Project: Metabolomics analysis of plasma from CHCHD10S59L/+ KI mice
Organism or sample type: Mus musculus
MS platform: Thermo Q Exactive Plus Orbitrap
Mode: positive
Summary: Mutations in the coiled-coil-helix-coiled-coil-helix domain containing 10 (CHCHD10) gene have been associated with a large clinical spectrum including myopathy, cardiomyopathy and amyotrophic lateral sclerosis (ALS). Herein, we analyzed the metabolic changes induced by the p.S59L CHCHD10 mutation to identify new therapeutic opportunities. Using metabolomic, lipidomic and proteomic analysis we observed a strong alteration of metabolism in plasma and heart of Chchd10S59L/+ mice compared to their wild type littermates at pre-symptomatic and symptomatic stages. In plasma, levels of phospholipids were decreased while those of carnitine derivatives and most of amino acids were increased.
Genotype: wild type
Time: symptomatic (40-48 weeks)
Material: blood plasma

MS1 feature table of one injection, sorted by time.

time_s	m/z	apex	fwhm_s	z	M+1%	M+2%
578	536.373	2.0e6	5	1	34	-
578	83.061	1.4e6	2	-	-	-
578	170.033	9.2e5	4	-	-	-
578	582.297	1.9e6	4	1	41	-
578	61.041	7.3e5	10	-	-	-
578	625.393	3.7e5	3	-	-	-
578	540.367	3.5e5	3	-	-	-
579	733.479	4.4e5	3	-	-	-
579	524.066	4.6e5	3	-	-	-
579	611.377	3.2e5	3	-	-	-
579	666.427	7.1e5	2	2	82	-
579	612.316	5.0e5	3	-	-	-
579	339.209	2.9e5	2	-	-	-
580	564.329	7.0e5	5	-	-	-
580	506.362	1.6e6	5	-	-	-
580	524.686	1.0e6	3	1	27	-
580	862.575	8.2e5	3	2	87	-
580	545.842	1.2e6	3	-	-	-
580	524.049	7.0e5	2	1	37	-
580	600.890	7.0e5	2	2	100	-
580	807.024	6.0e5	4	-	-	-
580	611.880	5.9e5	2	-	-	-
580	58.065	3.5e5	4	-	-	-
580	797.040	1.8e6	3	1	43	-
580	144.066	1.5e6	9	-	-	-
580	83.061	1.4e6	3	-	-	-
580	546.847	7.5e5	3	-	-	-
580	601.894	3.9e5	3	-	-	-
580	610.875	3.5e5	2	-	-	-
581	303.193	5.7e5	3	-	-	-
581	152.039	5.6e5	8	-	-	-
581	192.062	1.9e6	7	-	-	-
581	110.009	1.7e6	11	1	16	20
581	627.473	5.9e5	2	1	42	-
581	569.365	4.3e5	3	-	-	-
581	200.052	3.3e5	4	-	-	-
581	797.542	1.5e6	3	2	52	-
581	807.526	8.0e5	3	2	90	-
582	128.020	1.6e6	10	-	-	-
582	584.313	4.6e5	2	-	-	-
582	303.695	3.3e5	1	-	-	-
582	796.533	8.1e5	2	-	-	-
582	123.041	4.3e5	4	-	-	-
582	548.362	2.0e6	2	1	11	-
582	806.014	3.9e5	4	2	86	-
582	194.060	3.6e5	3	-	-	-
582	482.325	1.9e6	3	1	28	-
582	153.033	1.6e6	9	-	-	-
582	568.362	1.1e6	3	-	-	-
582	497.160	6.3e5	3	1	28	-
582	653.427	6.1e5	4	1	57	-
582	265.016	3.7e5	3	-	-	-
582	223.989	3.1e5	6	-	-	-
583	169.046	1.4e6	8	-	-	-
583	152.036	1.2e6	11	-	-	-
583	141.066	6.0e5	7	-	-	-
583	98.985	5.5e5	1	-	-	-
583	120.102	3.9e5	11	-	-	-
583	112.076	6.2e5	29	-	-	-
583	105.111	7.9e5	6	-	-	-
584	561.316	2.4e6	5	-	-	-
584	88.076	1.3e6	6	-	-	-
584	504.346	9.5e5	5	-	-	-
584	522.042	7.7e5	4	1	31	-
584	794.017	2.1e6	3	2	114	-
584	98.985	8.3e5	3	-	-	-
584	625.457	4.8e5	3	1	42	-
584	522.660	3.3e5	3	-	-	-
584	584.336	3.0e5	4	-	-	-
584	130.050	2.3e6	2	-	-	-
584	544.830	6.0e5	3	-	-	-
584	522.681	4.0e5	4	1	50	-
584	805.007	3.9e5	3	2	100	-
584	505.351	3.5e5	5	-	-	-
585	83.061	1.4e6	4	-	-	-
585	592.328	5.2e5	4	-	-	-
585	148.080	5.1e5	1	-	-	-
585	525.365	2.1e6	2	1	9	-
585	562.310	6.2e5	4	-	-	-
586	84.045	1.6e6	1	-	-	-
586	788.017	4.4e5	2	2	102	-
586	345.701	8.1e5	2	2	43	-
586	617.365	5.1e5	2	2	55	-
586	538.424	1.5e6	3	1	34	7
586	527.341	1.0e6	2	2	63	-
586	429.721	4.0e5	2	2	67	-
587	690.397	8.4e5	2	1	45	26
587	532.331	1.9e6	5	-	-	-
587	215.052	1.5e6	5	-	-	-
587	548.312	1.3e6	2	1	28	10
587	793.006	5.1e5	3	2	108	-
587	315.116	1.6e6	3	1	22	16
587	72.082	5.2e5	5	-	-	-
587	337.098	3.5e5	2	-	-	-
587	616.356	3.1e5	3	2	54	-
587	169.059	1.2e6	3	1	8	-
587	74.097	6.7e5	3	-	-	-
587	185.033	5.1e5	2	-	-	-
587	210.073	2.9e5	4	-	-	-
588	532.834	1.2e6	2	-	-	-
